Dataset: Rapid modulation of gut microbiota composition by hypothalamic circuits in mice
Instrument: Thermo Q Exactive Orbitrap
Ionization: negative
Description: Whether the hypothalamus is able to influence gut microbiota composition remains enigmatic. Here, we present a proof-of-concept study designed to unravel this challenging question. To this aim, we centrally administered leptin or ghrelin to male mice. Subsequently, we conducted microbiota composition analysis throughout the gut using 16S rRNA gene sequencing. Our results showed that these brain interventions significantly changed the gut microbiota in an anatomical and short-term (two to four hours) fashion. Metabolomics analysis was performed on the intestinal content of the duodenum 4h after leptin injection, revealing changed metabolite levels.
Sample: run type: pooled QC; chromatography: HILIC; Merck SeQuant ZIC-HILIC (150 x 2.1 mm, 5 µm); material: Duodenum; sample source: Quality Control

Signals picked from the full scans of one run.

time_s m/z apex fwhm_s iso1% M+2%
290 702.3665 1.5e5 13 - -
290 183.0051 1.4e5 46 - -
290 243.9923 1.4e5 23 - -
290 236.0602 1.4e5 13 - -
290 133.0519 1.3e5 33 - -
290 329.0812 1.2e5 26 - -
290 507.2230 1.2e5 20 - -
290 124.0165 1.2e5 32 - -
290 308.0811 1.1e5 33 - -
290 116.9084 9.3e4 29 - -
290 145.0631 9.2e4 29 - -
290 72.9932 8.8e4 32 - -
290 118.9054 8.5e4 36 - -
290 238.0207 8.5e4 39 - -
290 84.0096 8.2e4 39 - -
290 417.1992 8.0e4 23 - -
290 156.0063 8.0e4 26 - -
290 69.0094 7.2e4 39 - -
290 236.0052 7.0e4 36 - -
290 110.9770 6.8e4 46 - -
290 146.0372 5.6e4 36 - -
290 153.0205 5.5e4 16 - -
290 152.9875 5.5e4 26 - -
290 210.0413 5.1e4 16 - -
290 136.0163 5.1e4 62 - -
290 674.3540 4.9e4 16 - -
290 134.0373 4.9e4 26 - -
290 137.0004 4.8e4 56 - -
290 483.2240 4.7e4 13 - -
290 169.0630 4.5e4 16 - -
290 115.9219 3.2e4 75 - -
290 493.1431 2.9e4 20 - -
293 570.3110 6.7e5 23 36 -
293 207.0516 3.7e5 16 - -
293 231.9319 3.3e5 29 - -
293 223.0499 3.1e5 16 - -
293 259.0223 2.7e5 20 - -
293 211.0289 2.6e5 39 - -
293 255.0722 2.6e5 32 - -
293 99.0096 2.4e5 36 - -
293 350.1281 2.2e5 33 19 -
293 167.0570 1.8e5 13 - -
293 211.0020 1.8e5 20 - -
293 161.0465 1.6e5 33 - -
293 130.9312 1.6e5 39 - -
293 241.0125 1.5e5 26 - -
293 189.0413 1.5e5 13 - -
293 332.1464 1.3e5 13 - -
293 286.0412 1.3e5 23 - -
293 186.0417 1.2e5 26 - -
293 122.9771 1.2e5 29 - -
293 150.0499 1.1e5 32 - -
293 162.8403 1.1e5 13 - -
293 139.0048 1.0e5 29 - -
293 268.0307 9.0e4 23 - -
293 229.0097 8.8e4 42 - -
293 126.9063 8.4e4 55 - -
293 138.9719 8.3e4 20 - -
293 363.1302 8.3e4 23 - -
293 261.0193 8.2e4 16 - -
293 330.1306 7.8e4 29 - -
293 265.1475 7.5e4 33 - -
293 182.9233 7.4e4 39 - -
293 208.9861 7.3e4 29 - -
293 218.0132 7.2e4 29 - -
293 73.9707 7.0e4 55 - -
293 82.9465 6.5e4 42 - -
293 243.0092 6.1e4 23 - -
293 157.8730 5.5e4 13 - -
293 128.9843 5.1e4 20 - -
293 274.0234 4.8e4 36 - -
293 63.9925 4.7e4 26 - -
293 177.0414 4.6e4 39 - -
293 85.0048 4.3e4 23 - -
293 417.1771 4.2e4 29 - -
293 140.9973 4.2e4 16 - -
293 256.0594 4.1e4 13 - -
293 189.0048 4.1e4 16 - -
293 140.9874 3.8e4 20 - -
293 178.0268 2.9e4 26 - -
293 91.0180 2.8e4 42 - -
293 339.2000 2.8e4 36 - -
296 134.8663 6.8e5 23 - -
296 175.0257 5.5e5 42 - -
296 133.0155 3.6e5 26 - -
296 136.8643 3.5e5 20 - -
296 169.0516 3.5e5 32 13 -
296 245.1143 3.4e5 16 - -
296 440.1695 3.3e5 13 - -
296 375.1314 3.1e5 16 - -
296 411.1080 2.2e5 13 - -
296 237.0255 2.2e5 46 - -
296 556.3321 2.1e5 16 - -
296 255.0885 1.9e5 16 - -
296 530.2788 1.9e5 29 29 -
296 738.5088 1.6e5 20 62 -
296 191.0203 1.6e5 32 - -
296 168.0160 1.5e5 20 - -
296 467.1885 1.5e5 13 - -
296 142.9997 1.5e5 29 - -
